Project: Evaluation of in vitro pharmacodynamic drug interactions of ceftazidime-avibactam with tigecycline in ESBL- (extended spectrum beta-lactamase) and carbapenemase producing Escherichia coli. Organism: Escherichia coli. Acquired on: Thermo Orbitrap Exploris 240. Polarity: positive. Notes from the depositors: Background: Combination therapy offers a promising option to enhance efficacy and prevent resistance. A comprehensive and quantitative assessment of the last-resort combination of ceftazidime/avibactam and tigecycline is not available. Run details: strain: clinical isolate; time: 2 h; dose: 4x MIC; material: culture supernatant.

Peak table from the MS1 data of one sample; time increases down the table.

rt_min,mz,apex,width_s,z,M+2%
14.77,242.0659,7.9e5,8,1,-
14.77,828.9035,7.4e5,13,-,-
14.79,388.2918,1.0e6,8,1,-
14.80,86.0963,4.2e6,43,-,-
14.80,316.6898,2.3e6,10,2,-
14.80,632.3721,6.0e5,10,1,-
14.82,248.1604,3.9e6,6,1,-
14.84,719.8545,2.1e6,13,2,-
14.84,480.5736,7.8e5,12,3,-
14.85,262.1397,6.1e6,6,1,-
14.85,130.0861,2.3e6,7,-,-
14.85,287.1481,7.4e5,9,2,-
14.87,433.2040,8.1e5,7,1,9
14.87,573.2887,6.3e5,7,1,-
14.88,416.2979,1.8e6,7,1,-
14.88,208.6526,1.6e6,7,2,-
14.88,374.2761,1.5e6,8,1,-
14.88,480.2393,1.2e6,13,1,-
14.90,217.1182,1.4e6,6,1,-
14.90,377.1666,8.0e5,6,1,-
14.90,235.1420,7.9e5,6,1,-
14.90,405.1980,6.9e5,6,1,-
14.90,431.2359,6.7e5,6,1,-
14.91,72.0807,2.8e6,14,-,-
14.91,513.2720,6.4e5,11,2,-
14.93,445.3131,7.1e5,8,1,-
14.94,90.0548,3.0e6,28,-,-
14.97,261.1556,1.3e6,5,-,-
14.97,289.1617,9.8e5,5,1,-
14.99,361.1829,2.7e6,6,1,-
14.99,436.7326,1.0e6,13,2,-
14.99,84.0804,7.7e5,6,-,-
14.99,390.2094,6.5e5,6,-,-
15.02,199.1314,6.2e5,8,-,-
15.05,150.0582,2.5e6,7,-,-
15.07,104.0705,1.4e6,6,-,-
15.07,333.1766,8.1e5,6,1,-
15.07,132.0654,7.3e5,88,-,-
15.08,434.1767,2.2e6,6,1,-
15.10,304.1613,6.2e6,6,1,-
15.10,281.1513,6.2e5,8,-,-
15.11,315.7001,7.4e5,8,2,-
15.13,72.0806,2.6e6,7,-,-
15.13,187.1076,1.7e6,6,1,-
15.13,74.0599,7.6e5,20,-,-
15.16,174.1348,3.6e6,6,1,-
15.16,363.1873,7.2e5,6,1,-
15.17,325.1603,1.3e6,6,1,-
15.17,391.1822,8.4e5,6,1,-
15.20,290.1457,7.9e5,6,-,-
15.20,555.2883,7.2e5,10,2,-
15.25,194.6495,1.5e6,9,2,-
15.25,732.3520,1.1e6,21,1,-
15.25,488.5708,7.3e5,24,3,-
15.27,86.0963,4.0e6,9,-,-
15.30,473.3444,1.4e6,9,1,-
15.30,129.1021,8.3e5,9,1,-
15.30,732.8538,7.6e5,21,2,-
15.31,146.1287,2.5e6,6,1,-
15.34,74.0599,7.3e5,17,-,-
15.36,262.1509,1.2e6,6,1,-
15.36,494.2462,1.0e6,8,2,-
15.36,489.3393,6.9e5,7,1,-
15.37,499.7541,6.7e5,18,2,-
15.37,442.1931,6.3e5,7,1,-
15.39,517.3341,2.1e6,8,1,5
15.41,118.0861,3.2e6,18,-,-
15.41,70.0650,2.7e6,8,-,-
15.42,383.2400,1.8e6,8,1,-
15.42,433.2292,1.6e6,9,1,-
15.44,436.7145,1.0e6,13,2,-
15.45,234.1447,3.8e6,6,1,-
15.48,703.0182,9.3e5,22,3,-
15.51,462.2563,2.0e6,11,2,-
15.51,555.2639,8.0e5,15,3,-
15.53,132.1017,7.2e6,6,-,-
15.53,273.0481,1.9e6,10,1,-
15.53,558.2751,6.1e5,8,2,-
15.54,208.6526,7.5e5,9,2,-
15.56,215.6478,1.8e6,7,2,-
15.56,416.2978,1.0e6,10,-,-
15.57,381.2244,9.5e5,8,1,-
15.57,527.2812,5.9e5,15,-,-
15.60,547.2908,9.6e5,12,2,-
15.64,557.2856,7.2e5,10,2,-
15.65,70.0650,2.7e6,12,-,-
15.65,74.0599,7.4e5,5,-,-
15.67,293.1355,8.6e5,8,1,-
15.67,250.1219,6.7e5,6,-,-
15.68,186.1362,3.7e6,4,-,-
15.68,618.8070,9.3e5,11,2,-
15.68,704.8492,7.3e5,11,2,-
15.70,582.2990,4.8e6,12,2,-
15.71,90.0548,2.8e6,23,-,-
15.73,86.0963,4.2e6,13,-,-
15.73,150.0582,2.5e6,33,-,-
15.74,186.1362,5.4e6,6,2,-
15.74,308.0910,6.0e5,6,-,-
15.76,70.0650,2.8e6,7,-,-
15.77,402.2823,2.5e6,7,1,-
